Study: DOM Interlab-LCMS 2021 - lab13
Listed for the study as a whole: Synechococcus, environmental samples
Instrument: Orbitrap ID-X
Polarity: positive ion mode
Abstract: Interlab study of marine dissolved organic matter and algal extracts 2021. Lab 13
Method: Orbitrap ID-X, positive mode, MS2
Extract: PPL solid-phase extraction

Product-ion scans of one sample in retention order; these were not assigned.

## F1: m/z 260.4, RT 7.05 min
{104.2, 0.305}  {115.2, 0.602}  {123.2, 0.219}
{165.3, 0.473}  {183.3, 1.000}  {193.3, 0.721}
{225.3, 0.438}  {228.3, 0.332}  {243.4, 0.310}
{260.4, 0.220}

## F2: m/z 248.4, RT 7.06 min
{107.2, 0.127}  {125.2, 0.300}  {153.2, 1.000}
{181.3, 0.293}  {199.3, 0.245}  {207.3, 0.095}
{213.3, 0.232}  {248.4, 0.231}  {248.4, 0.146}
{248.4, 0.110}

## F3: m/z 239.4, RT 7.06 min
{85.1, 0.455}  {109.2, 0.878}  {113.2, 0.325}
{161.3, 0.532}  {175.3, 0.330}  {179.2, 0.340}
{179.3, 0.467}  {193.3, 1.000}  {221.3, 0.384}
{239.4, 0.427}

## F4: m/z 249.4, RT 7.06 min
{147.2, 0.329}  {161.3, 0.419}  {189.2, 0.352}
{189.3, 1.000}  {190.3, 0.680}  {203.3, 0.505}
{204.3, 0.460}  {217.3, 0.655}  {218.3, 0.557}
{249.4, 0.541}

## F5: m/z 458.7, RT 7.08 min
{345.5, 0.341}  {363.5, 0.408}  {377.5, 0.319}
{391.5, 0.500}  {395.6, 0.322}  {405.6, 0.445}
{409.6, 0.457}  {423.5, 0.304}  {423.6, 1.000}
{441.6, 0.499}

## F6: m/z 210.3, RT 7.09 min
{106.2, 0.063}  {136.2, 0.031}  {154.2, 1.000}
{168.2, 0.028}  {196.3, 0.243}  {210.3, 0.319}

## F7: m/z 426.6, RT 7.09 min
{331.4, 0.543}  {349.5, 0.462}  {359.5, 0.399}
{363.5, 0.504}  {377.5, 0.626}  {391.5, 1.000}
{391.6, 0.781}  {409.6, 0.958}  {409.6, 0.562}
{426.6, 0.646}

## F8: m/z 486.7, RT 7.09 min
{173.5, 0.438}  {375.5, 0.464}  {393.5, 0.346}
{393.5, 0.478}  {403.5, 0.410}  {421.6, 0.596}
{435.6, 0.449}  {439.6, 0.433}  {453.6, 0.439}
{453.6, 1.000}

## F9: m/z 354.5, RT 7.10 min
{219.3, 0.449}  {233.3, 0.479}  {261.4, 0.650}
{279.3, 0.464}  {279.4, 0.612}  {293.4, 0.657}
{307.4, 0.631}  {321.5, 0.971}  {321.5, 0.488}
{339.5, 1.000}

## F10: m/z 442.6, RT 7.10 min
{329.5, 0.375}  {347.5, 0.360}  {375.5, 0.499}
{389.5, 0.519}  {393.5, 0.360}  {393.5, 0.382}
{407.5, 0.553}  {407.6, 1.000}  {425.6, 0.483}
{425.6, 0.753}

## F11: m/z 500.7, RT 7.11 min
{387.5, 0.490}  {405.6, 0.485}  {419.6, 0.399}
{433.6, 0.648}  {447.6, 0.638}  {451.6, 0.377}
{465.6, 0.539}  {465.6, 1.000}  {466.6, 0.542}
{483.7, 0.507}

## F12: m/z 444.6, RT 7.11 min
{319.4, 0.316}  {333.5, 0.409}  {351.5, 0.484}
{361.5, 0.435}  {365.5, 0.336}  {379.5, 0.712}
{393.5, 0.531}  {397.5, 0.486}  {411.5, 0.360}
{411.6, 1.000}

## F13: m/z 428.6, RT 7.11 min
{315.4, 0.314}  {333.5, 0.475}  {347.5, 0.324}
{361.5, 0.446}  {365.5, 0.353}  {375.5, 0.436}
{379.5, 0.508}  {393.5, 1.000}  {411.6, 0.746}
{428.6, 0.341}

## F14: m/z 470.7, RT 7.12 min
{357.5, 0.372}  {375.5, 0.415}  {389.5, 0.363}
{403.5, 0.565}  {407.6, 0.366}  {417.6, 0.497}
{421.6, 0.503}  {435.6, 1.000}  {435.6, 0.460}
{453.6, 0.615}

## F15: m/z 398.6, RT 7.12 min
{303.4, 0.517}  {317.5, 0.389}  {321.5, 0.360}
{331.4, 0.401}  {335.5, 0.504}  {349.5, 0.479}
{363.5, 1.000}  {381.5, 0.952}  {398.6, 0.444}
{398.7, 0.583}

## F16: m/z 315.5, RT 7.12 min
{81.2, 0.093}  {95.2, 0.135}  {105.2, 0.069}
{109.2, 0.095}  {119.2, 0.107}  {143.2, 0.121}
{189.4, 0.112}  {249.4, 0.159}  {267.4, 0.097}
{315.5, 1.000}

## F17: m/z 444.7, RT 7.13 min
{349.5, 0.513}  {363.5, 0.387}  {377.5, 0.582}
{377.5, 0.372}  {391.6, 0.472}  {395.5, 0.631}
{409.6, 1.000}  {409.6, 0.588}  {427.6, 0.523}
{444.7, 0.371}

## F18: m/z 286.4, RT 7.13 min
{95.2, 0.114}  {104.2, 1.000}  {109.2, 0.145}
{137.2, 0.525}  {139.2, 0.208}  {165.3, 0.979}
{240.4, 0.111}  {254.4, 0.177}  {268.4, 0.157}
{286.4, 0.303}

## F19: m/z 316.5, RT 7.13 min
{189.3, 0.242}  {203.3, 0.266}  {221.3, 0.176}
{231.3, 0.386}  {249.4, 0.791}  {267.4, 0.527}
{281.4, 0.274}  {299.4, 0.230}  {316.5, 1.000}
{316.5, 0.889}

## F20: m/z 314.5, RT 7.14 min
{95.2, 0.158}  {109.2, 0.141}  {119.2, 0.136}
{143.2, 0.133}  {149.2, 0.160}  {189.4, 0.123}
{215.4, 0.164}  {279.4, 0.178}  {297.4, 0.164}
{314.5, 1.000}

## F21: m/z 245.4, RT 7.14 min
{125.2, 0.074}  {185.3, 0.065}  {185.3, 0.101}
{199.3, 0.067}  {230.3, 0.123}  {245.3, 0.074}
{245.4, 0.133}  {245.4, 1.000}  {245.4, 0.100}
{245.5, 0.076}

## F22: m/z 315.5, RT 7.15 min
{69.1, 0.074}  {81.2, 0.089}  {95.2, 0.116}
{97.2, 0.066}  {105.2, 0.068}  {109.2, 0.091}
{119.2, 0.077}  {143.2, 0.134}  {189.4, 0.112}
{315.5, 1.000}

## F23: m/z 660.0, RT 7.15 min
{173.5, 0.024}  {176.3, 0.126}  {177.3, 0.021}
{206.3, 0.024}  {234.3, 0.014}  {585.9, 0.203}
{586.9, 0.089}  {593.8, 0.018}  {659.9, 0.012}
{660.0, 1.000}

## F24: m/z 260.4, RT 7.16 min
{123.2, 0.095}  {150.2, 0.136}  {151.2, 0.126}
{155.3, 0.094}  {165.3, 0.209}  {183.3, 1.000}
{193.3, 0.189}  {225.3, 0.193}  {243.4, 0.242}
{260.5, 0.192}

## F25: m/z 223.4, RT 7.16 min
{107.2, 0.588}  {114.1, 1.000}  {135.2, 0.851}
{149.2, 0.701}  {163.2, 0.764}  {163.3, 0.532}
{205.3, 0.549}  {223.3, 0.871}  {223.4, 0.936}
{223.4, 0.589}

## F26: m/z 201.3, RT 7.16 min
{67.1, 0.040}  {79.1, 0.093}  {81.2, 0.141}
{95.2, 0.340}  {105.2, 0.239}  {123.2, 1.000}
{133.2, 0.061}  {141.2, 0.034}  {151.2, 0.782}
{183.3, 0.066}

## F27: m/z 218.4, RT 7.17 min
{81.2, 0.076}  {95.2, 0.174}  {105.2, 0.151}
{123.2, 0.727}  {151.2, 1.000}  {169.3, 0.060}
{183.3, 0.292}  {187.3, 0.058}  {201.3, 0.134}
{218.4, 0.052}

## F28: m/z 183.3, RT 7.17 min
{67.1, 0.069}  {79.1, 0.115}  {81.2, 0.054}
{95.2, 0.306}  {105.2, 0.250}  {109.2, 0.028}
{123.2, 1.000}  {133.2, 0.048}  {151.2, 0.445}
{183.3, 0.024}

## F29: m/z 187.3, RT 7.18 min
{67.1, 0.107}  {79.1, 0.263}  {81.2, 0.500}
{95.2, 0.679}  {105.2, 0.183}  {123.2, 1.000}
{137.2, 0.121}  {141.2, 0.119}  {151.2, 0.195}
{187.3, 0.149}

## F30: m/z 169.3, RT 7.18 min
{67.1, 0.159}  {79.1, 0.252}  {81.2, 0.281}
{95.2, 0.661}  {105.2, 0.167}  {109.2, 0.235}
{123.2, 1.000}  {151.2, 0.239}  {169.3, 0.281}
{169.3, 0.238}

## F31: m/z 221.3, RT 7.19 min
{105.2, 0.162}  {120.2, 0.183}  {133.2, 0.178}
{147.2, 0.140}  {161.3, 0.420}  {173.5, 0.291}
{175.3, 0.213}  {203.3, 0.220}  {221.3, 0.214}
{221.3, 1.000}

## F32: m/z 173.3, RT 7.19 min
{67.1, 0.330}  {71.1, 0.305}  {88.1, 0.571}
{89.1, 0.180}  {109.2, 0.155}  {113.2, 0.237}
{131.2, 0.143}  {145.2, 0.185}  {173.3, 1.000}
{173.3, 0.337}

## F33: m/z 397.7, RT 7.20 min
{173.5, 0.114}  {279.5, 0.515}  {280.5, 0.082}
{297.5, 0.239}  {335.5, 0.102}  {349.5, 0.087}
{363.5, 0.208}  {379.6, 0.133}  {381.5, 0.180}
{397.7, 1.000}

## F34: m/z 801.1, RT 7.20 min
{121.5, 0.055}  {144.4, 0.065}  {149.0, 0.059}
{151.8, 0.060}  {173.5, 1.000}  {195.3, 0.078}
{209.7, 0.072}  {225.3, 0.086}  {436.7, 0.084}
{590.9, 0.078}

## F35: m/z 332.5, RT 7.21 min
{107.2, 0.297}  {153.2, 0.431}  {167.2, 1.000}
{191.3, 0.153}  {199.3, 0.174}  {265.4, 0.478}
{297.4, 0.173}  {302.2, 0.693}  {332.6, 0.404}
{332.6, 0.432}

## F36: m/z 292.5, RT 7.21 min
{58.1, 0.149}  {91.1, 0.470}  {139.2, 0.055}
{173.3, 0.061}  {200.4, 0.282}  {215.3, 0.062}
{233.3, 0.066}  {233.3, 0.074}  {292.5, 0.147}
{292.5, 1.000}

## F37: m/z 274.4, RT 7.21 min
{109.2, 0.443}  {140.2, 0.260}  {165.3, 1.000}
{167.2, 0.565}  {168.3, 0.778}  {200.3, 0.499}
{225.3, 0.406}  {239.4, 0.408}  {274.5, 0.267}
{274.5, 0.357}

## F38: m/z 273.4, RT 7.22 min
{111.2, 0.945}  {121.2, 0.341}  {135.2, 0.809}
{163.2, 0.990}  {181.3, 0.234}  {191.3, 0.350}
{195.3, 0.572}  {209.3, 0.224}  {223.3, 1.000}
{273.4, 0.255}

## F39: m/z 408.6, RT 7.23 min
{299.4, 0.055}  {331.4, 0.061}  {345.5, 0.056}
{373.5, 0.084}  {373.5, 0.099}  {391.5, 0.115}
{391.6, 0.106}  {408.6, 0.130}  {408.6, 0.069}
{408.6, 1.000}

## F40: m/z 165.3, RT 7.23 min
{79.1, 0.370}  {81.2, 0.704}  {91.1, 0.563}
{93.2, 0.509}  {105.2, 0.479}  {119.2, 0.735}
{147.2, 0.479}  {147.3, 0.626}  {165.3, 0.681}
{165.3, 1.000}

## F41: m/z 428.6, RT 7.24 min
{315.4, 0.349}  {333.5, 0.483}  {347.5, 0.356}
{351.5, 0.309}  {361.5, 0.477}  {365.5, 0.383}
{375.5, 0.345}  {379.5, 0.614}  {393.5, 1.000}
{411.6, 0.798}

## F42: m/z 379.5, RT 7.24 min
{232.3, 0.090}  {241.3, 0.079}  {250.3, 0.105}
{259.4, 0.163}  {273.4, 0.127}  {291.4, 0.503}
{319.4, 0.116}  {351.5, 0.250}  {363.5, 0.090}
{379.5, 1.000}

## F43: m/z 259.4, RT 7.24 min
{63.1, 0.266}  {67.1, 0.198}  {81.2, 0.896}
{91.1, 0.195}  {105.2, 0.392}  {119.2, 0.280}
{121.2, 0.258}  {123.2, 0.291}  {147.3, 1.000}
{165.3, 0.521}

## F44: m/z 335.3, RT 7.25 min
{201.3, 0.124}  {215.3, 0.183}  {223.2, 0.418}
{229.3, 0.168}  {257.4, 0.179}  {275.4, 0.198}
{289.4, 0.159}  {304.2, 1.000}  {317.5, 0.193}
{335.5, 0.292}

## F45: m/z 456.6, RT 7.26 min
{361.5, 0.495}  {379.5, 0.373}  {389.5, 0.468}
{389.5, 0.352}  {393.5, 0.470}  {407.5, 0.588}
{421.6, 1.000}  {421.6, 0.770}  {439.6, 0.787}
{439.6, 0.488}

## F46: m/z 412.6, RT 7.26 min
{317.5, 0.483}  {345.5, 0.436}  {349.5, 0.418}
{359.5, 0.465}  {363.5, 0.549}  {377.5, 0.447}
{377.5, 1.000}  {395.5, 0.649}  {395.6, 0.924}
{412.6, 0.413}

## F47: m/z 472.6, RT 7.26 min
{359.5, 0.387}  {377.5, 0.374}  {405.5, 0.372}
{405.6, 0.594}  {419.6, 0.516}  {423.5, 0.393}
{423.6, 0.367}  {437.6, 0.727}  {437.6, 1.000}
{455.6, 0.473}

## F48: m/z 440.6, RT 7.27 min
{103.1, 1.000}  {113.1, 0.572}  {131.2, 0.173}
{163.2, 0.404}  {243.3, 0.236}  {261.3, 0.089}
{293.4, 0.135}  {391.5, 0.072}  {405.6, 0.163}
{423.6, 0.126}

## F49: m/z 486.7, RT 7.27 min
{391.5, 0.602}  {419.5, 0.568}  {419.6, 0.463}
{433.6, 0.501}  {433.6, 0.630}  {437.6, 0.591}
{451.6, 1.000}  {451.6, 0.894}  {469.6, 0.495}
{469.7, 0.484}

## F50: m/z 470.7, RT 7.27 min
{359.5, 0.493}  {377.5, 0.408}  {387.5, 0.457}
{405.6, 0.592}  {419.6, 0.547}  {423.5, 0.433}
{423.6, 0.458}  {437.6, 0.627}  {437.6, 1.000}
{455.6, 0.544}

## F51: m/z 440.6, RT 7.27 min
{103.1, 1.000}  {113.1, 0.607}  {131.2, 0.164}
{163.2, 0.428}  {243.3, 0.242}  {345.5, 0.144}
{391.5, 0.161}  {405.6, 0.278}  {423.6, 0.242}
{440.6, 0.138}

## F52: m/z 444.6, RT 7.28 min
{319.4, 0.453}  {333.5, 0.514}  {351.5, 0.584}
{365.5, 0.367}  {379.5, 0.709}  {393.5, 0.541}
{397.5, 0.571}  {410.7, 0.478}  {411.5, 0.396}
{411.6, 1.000}

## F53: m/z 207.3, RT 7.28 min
{55.1, 0.089}  {89.1, 0.121}  {109.2, 0.351}
{147.2, 0.105}  {161.3, 0.145}  {165.3, 0.090}
{175.2, 0.405}  {179.3, 1.000}  {193.2, 0.183}
{207.3, 0.578}

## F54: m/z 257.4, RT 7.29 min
{99.1, 0.235}  {119.2, 0.283}  {147.2, 0.439}
{161.3, 0.508}  {165.3, 0.945}  {179.3, 0.648}
{189.3, 0.657}  {197.3, 0.308}  {207.3, 1.000}
{225.3, 0.960}

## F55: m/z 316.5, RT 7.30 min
{214.4, 0.089}  {229.4, 0.174}  {230.4, 0.013}
{316.5, 1.000}

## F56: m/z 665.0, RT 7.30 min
{89.1, 0.062}  {117.2, 1.000}  {118.2, 0.046}
{123.2, 0.032}  {133.2, 0.045}  {161.2, 0.122}
{173.5, 0.039}  {173.5, 0.177}  {665.0, 0.067}
{665.0, 0.312}

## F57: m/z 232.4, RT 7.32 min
{69.1, 0.173}  {95.2, 0.078}  {97.2, 0.273}
{101.2, 0.261}  {113.2, 0.110}  {129.2, 1.000}
{155.3, 0.509}  {157.2, 0.140}  {197.3, 0.043}
{215.3, 0.268}

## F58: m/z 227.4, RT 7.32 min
{79.1, 0.124}  {93.2, 0.224}  {107.2, 0.140}
{111.2, 1.000}  {121.2, 0.208}  {121.2, 0.218}
{131.2, 0.122}  {149.2, 0.833}  {177.3, 0.128}
{195.3, 0.375}

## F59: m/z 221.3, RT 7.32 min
{61.1, 1.000}  {81.2, 0.301}  {95.2, 0.316}
{105.2, 0.341}  {119.2, 0.216}  {120.2, 0.175}
{133.2, 0.186}  {161.3, 0.337}  {175.3, 0.197}
{221.3, 0.966}

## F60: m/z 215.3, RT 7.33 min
{67.1, 0.189}  {91.1, 0.306}  {97.2, 0.189}
{105.2, 0.210}  {109.2, 0.338}  {129.2, 0.343}
{133.2, 1.000}  {151.3, 0.507}  {161.3, 0.227}
{215.3, 0.875}

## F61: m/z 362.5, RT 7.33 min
{228.3, 0.141}  {229.3, 0.021}  {247.3, 0.025}
{295.4, 0.023}  {344.5, 0.022}  {362.5, 0.106}
{362.5, 0.030}  {362.5, 1.000}  {362.6, 0.055}
{362.6, 0.039}

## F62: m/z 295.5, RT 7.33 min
{123.2, 0.117}  {175.2, 0.100}  {189.3, 0.091}
{189.3, 0.089}  {217.3, 0.113}  {264.4, 0.114}
{277.4, 0.090}  {295.4, 0.186}  {295.4, 0.107}
{295.5, 1.000}

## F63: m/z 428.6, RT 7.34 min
{315.4, 0.331}  {333.5, 0.516}  {347.5, 0.351}
{351.5, 0.382}  {361.5, 0.514}  {365.5, 0.409}
{375.5, 0.386}  {379.5, 0.554}  {393.5, 1.000}
{411.6, 0.750}

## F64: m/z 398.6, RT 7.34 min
{303.4, 0.522}  {317.5, 0.413}  {321.5, 0.420}
{331.4, 0.491}  {335.5, 0.530}  {349.5, 0.678}
{363.5, 0.896}  {363.5, 0.391}  {381.5, 1.000}
{398.6, 0.410}

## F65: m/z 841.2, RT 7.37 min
{173.5, 0.209}  {173.5, 1.000}  {184.1, 0.055}
{300.7, 0.066}  {332.9, 0.051}  {377.3, 0.061}
{470.1, 0.054}  {723.9, 0.056}  {825.1, 0.058}
{841.2, 0.058}

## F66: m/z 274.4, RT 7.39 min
{107.2, 0.073}  {119.2, 0.192}  {133.2, 0.087}
{161.3, 0.386}  {179.3, 1.000}  {189.3, 0.121}
{207.3, 0.338}  {225.3, 0.459}  {243.4, 0.307}
{257.4, 0.137}

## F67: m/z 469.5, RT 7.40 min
{81.1, 0.742}  {91.1, 0.137}  {139.2, 0.187}
{140.2, 0.127}  {141.2, 0.605}  {153.2, 0.135}
{183.2, 0.152}  {221.2, 1.000}  {451.5, 0.297}
{469.5, 0.667}

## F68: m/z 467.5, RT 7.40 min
{81.1, 0.667}  {91.1, 0.125}  {139.2, 0.210}
{140.2, 0.156}  {141.2, 0.572}  {153.2, 0.141}
{183.2, 0.153}  {219.2, 1.000}  {449.5, 0.304}
{467.5, 0.665}

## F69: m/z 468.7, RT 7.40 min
{81.1, 0.810}  {139.2, 0.208}  {141.2, 0.692}
{221.2, 1.000}  {433.6, 0.268}  {433.6, 0.290}
{451.5, 0.418}  {451.6, 0.258}  {451.6, 0.188}
{468.7, 0.169}

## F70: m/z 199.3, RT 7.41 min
{93.2, 0.268}  {97.2, 0.295}  {105.2, 0.199}
{119.2, 0.476}  {121.2, 1.000}  {123.2, 0.410}
{139.2, 0.280}  {145.2, 0.355}  {163.3, 0.427}
{181.3, 0.403}

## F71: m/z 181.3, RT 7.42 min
{79.1, 0.294}  {93.2, 0.296}  {97.2, 0.375}
{105.2, 0.355}  {119.2, 0.451}  {121.2, 1.000}
{123.2, 0.549}  {145.2, 0.308}  {163.3, 0.323}
{181.3, 0.234}

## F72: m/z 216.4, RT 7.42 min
{93.2, 0.157}  {97.2, 0.205}  {119.2, 0.366}
{121.2, 0.856}  {123.2, 0.226}  {139.2, 0.159}
{145.2, 0.291}  {163.3, 0.509}  {181.3, 1.000}
{199.3, 0.328}

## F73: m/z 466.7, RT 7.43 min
{81.1, 0.729}  {139.2, 0.224}  {140.2, 0.170}
{141.2, 0.628}  {219.2, 1.000}  {417.6, 0.195}
{431.6, 0.357}  {449.5, 0.377}  {449.6, 0.432}
{466.7, 0.212}

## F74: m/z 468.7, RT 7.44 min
{81.1, 0.859}  {139.2, 0.206}  {141.2, 0.685}
{221.2, 1.000}  {415.6, 0.221}  {433.6, 0.248}
{433.6, 0.317}  {451.5, 0.434}  {451.6, 0.224}
{451.6, 0.237}

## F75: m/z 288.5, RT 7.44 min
{69.1, 0.130}  {96.2, 0.259}  {114.2, 1.000}
{129.2, 0.158}  {146.3, 0.122}  {206.3, 0.229}
{224.4, 0.394}  {228.4, 0.208}  {256.4, 0.479}
{288.5, 0.165}

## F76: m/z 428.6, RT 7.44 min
{315.4, 0.372}  {333.5, 0.532}  {347.5, 0.387}
{351.5, 0.365}  {361.5, 0.515}  {365.5, 0.400}
{375.5, 0.362}  {379.5, 0.577}  {393.5, 1.000}
{411.6, 0.722}

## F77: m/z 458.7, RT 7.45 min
{331.4, 0.317}  {345.5, 0.347}  {363.5, 0.480}
{377.5, 0.331}  {391.5, 0.535}  {405.6, 0.394}
{409.6, 0.549}  {423.6, 1.000}  {423.6, 0.372}
{441.6, 0.477}

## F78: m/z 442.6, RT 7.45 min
{347.5, 0.463}  {361.5, 0.344}  {375.5, 0.511}
{389.5, 0.549}  {393.5, 0.340}  {393.5, 0.481}
{407.5, 0.516}  {407.6, 1.000}  {425.6, 0.412}
{425.6, 0.671}

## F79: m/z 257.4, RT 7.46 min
{119.2, 0.188}  {133.2, 0.147}  {147.2, 0.119}
{161.3, 0.449}  {165.3, 0.127}  {179.3, 1.000}
{189.3, 0.239}  {197.3, 0.222}  {207.3, 0.476}
{225.3, 0.312}

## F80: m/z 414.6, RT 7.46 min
{319.4, 0.621}  {337.5, 0.648}  {347.5, 0.507}
{351.5, 0.633}  {361.5, 0.439}  {365.5, 0.805}
{379.5, 1.000}  {379.6, 0.807}  {397.5, 0.914}
{414.7, 0.517}

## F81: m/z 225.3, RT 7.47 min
{105.2, 0.174}  {111.2, 0.281}  {119.2, 0.252}
{133.2, 0.224}  {151.3, 0.208}  {161.3, 0.631}
{165.3, 0.156}  {179.3, 1.000}  {189.3, 0.289}
{207.3, 0.303}

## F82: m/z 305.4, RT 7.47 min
{157.3, 0.263}  {185.3, 0.273}  {199.3, 0.329}
{221.3, 0.427}  {227.3, 0.261}  {245.4, 0.405}
{273.4, 0.228}  {305.4, 0.881}  {305.5, 1.000}
{305.5, 0.394}

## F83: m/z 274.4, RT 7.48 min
{111.2, 0.085}  {119.2, 0.063}  {133.2, 0.081}
{151.3, 0.083}  {161.3, 0.306}  {179.3, 0.836}
{189.3, 0.297}  {197.3, 0.084}  {207.3, 0.549}
{225.3, 1.000}

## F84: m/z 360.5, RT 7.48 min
{265.4, 0.601}  {293.4, 0.461}  {307.5, 0.509}
{311.4, 0.562}  {324.6, 1.000}  {325.5, 0.507}
{342.7, 0.667}  {360.6, 0.581}  {360.6, 0.907}
{360.7, 0.984}

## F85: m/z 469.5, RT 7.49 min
{81.1, 0.710}  {139.2, 0.204}  {141.2, 0.824}
{221.2, 1.000}  {403.4, 0.257}  {435.6, 0.208}
{451.5, 0.361}  {453.6, 0.180}  {469.5, 0.843}
{469.8, 0.409}

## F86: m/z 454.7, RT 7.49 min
{341.5, 0.334}  {359.5, 0.528}  {387.5, 0.453}
{391.6, 0.340}  {401.6, 0.383}  {405.6, 0.547}
{419.6, 1.000}  {437.6, 0.338}  {437.6, 0.799}
{454.7, 0.408}

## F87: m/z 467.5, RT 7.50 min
{81.1, 0.790}  {141.2, 0.784}  {219.2, 1.000}
{401.4, 0.236}  {433.6, 0.266}  {449.5, 0.305}
{450.6, 0.251}  {451.6, 0.252}  {467.5, 0.843}
{467.6, 0.222}

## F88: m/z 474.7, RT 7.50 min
{319.4, 0.427}  {347.5, 0.425}  {379.5, 0.575}
{407.5, 0.848}  {407.6, 0.473}  {421.6, 0.503}
{425.6, 0.638}  {439.6, 1.000}  {439.6, 0.676}
{474.8, 0.478}

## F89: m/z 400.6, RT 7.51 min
{275.4, 0.428}  {293.4, 0.424}  {307.4, 0.697}
{325.5, 0.593}  {335.4, 0.717}  {339.5, 0.468}
{353.5, 0.787}  {367.5, 1.000}  {367.5, 0.453}
{385.5, 0.699}

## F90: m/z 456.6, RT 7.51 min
{361.5, 0.619}  {379.5, 0.475}  {389.5, 0.589}
{389.5, 0.503}  {393.5, 0.435}  {407.5, 0.838}
{421.6, 1.000}  {421.6, 0.926}  {439.6, 0.812}
{439.6, 0.411}

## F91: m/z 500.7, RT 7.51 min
{373.5, 0.407}  {387.5, 0.433}  {405.6, 0.521}
{433.6, 0.612}  {447.6, 0.444}  {447.6, 0.401}
{451.6, 0.675}  {465.6, 1.000}  {465.7, 0.628}
{483.7, 0.470}

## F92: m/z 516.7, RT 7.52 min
{421.6, 0.594}  {431.6, 0.478}  {449.6, 0.783}
{449.6, 0.481}  {463.7, 0.493}  {467.6, 0.594}
{481.6, 1.000}  {481.7, 0.620}  {482.7, 0.486}
{516.8, 0.500}

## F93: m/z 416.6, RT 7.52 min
{263.4, 0.516}  {309.4, 0.478}  {323.4, 0.794}
{333.5, 0.478}  {341.5, 0.536}  {344.6, 0.717}
{351.5, 0.654}  {351.5, 0.618}  {369.5, 0.807}
{383.5, 1.000}

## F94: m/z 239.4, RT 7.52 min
{85.1, 1.000}  {95.2, 0.317}  {97.2, 0.316}
{107.2, 0.373}  {125.2, 0.773}  {137.2, 0.606}
{161.3, 0.329}  {179.3, 0.506}  {221.3, 0.467}
{239.4, 0.440}

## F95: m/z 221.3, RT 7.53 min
{85.1, 0.405}  {95.2, 0.332}  {121.2, 0.487}
{135.2, 0.292}  {137.2, 0.910}  {161.3, 0.507}
{163.2, 0.925}  {179.3, 0.328}  {203.3, 0.324}
{221.3, 1.000}

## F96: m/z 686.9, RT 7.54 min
{83.1, 0.103}  {107.2, 0.108}  {173.5, 1.000}
{316.5, 0.103}  {323.4, 0.106}  {511.7, 0.111}
{575.7, 0.103}  {601.9, 0.383}  {635.9, 0.156}
{653.9, 0.181}

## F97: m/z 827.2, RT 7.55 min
{145.2, 0.082}  {173.5, 1.000}  {284.4, 0.088}
{363.2, 0.100}  {435.6, 0.115}  {441.5, 0.091}
{549.8, 0.090}  {598.6, 0.084}  {604.9, 0.104}
{827.2, 0.098}

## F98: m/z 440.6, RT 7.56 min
{345.5, 0.545}  {363.5, 0.413}  {373.5, 0.434}
{377.5, 0.439}  {387.5, 0.342}  {391.5, 0.658}
{405.6, 1.000}  {405.6, 0.495}  {423.6, 0.923}
{440.6, 0.454}

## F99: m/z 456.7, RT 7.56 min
{343.5, 0.377}  {361.5, 0.477}  {389.5, 0.562}
{389.5, 0.494}  {403.6, 0.497}  {407.5, 0.608}
{421.6, 0.824}  {421.6, 1.000}  {439.6, 0.625}
{439.6, 0.539}

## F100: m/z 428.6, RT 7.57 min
{317.5, 0.523}  {335.5, 0.490}  {363.5, 0.664}
{377.5, 0.554}  {381.5, 0.580}  {381.5, 0.566}
{395.5, 0.648}  {395.6, 1.000}  {413.6, 0.491}
{413.6, 0.535}
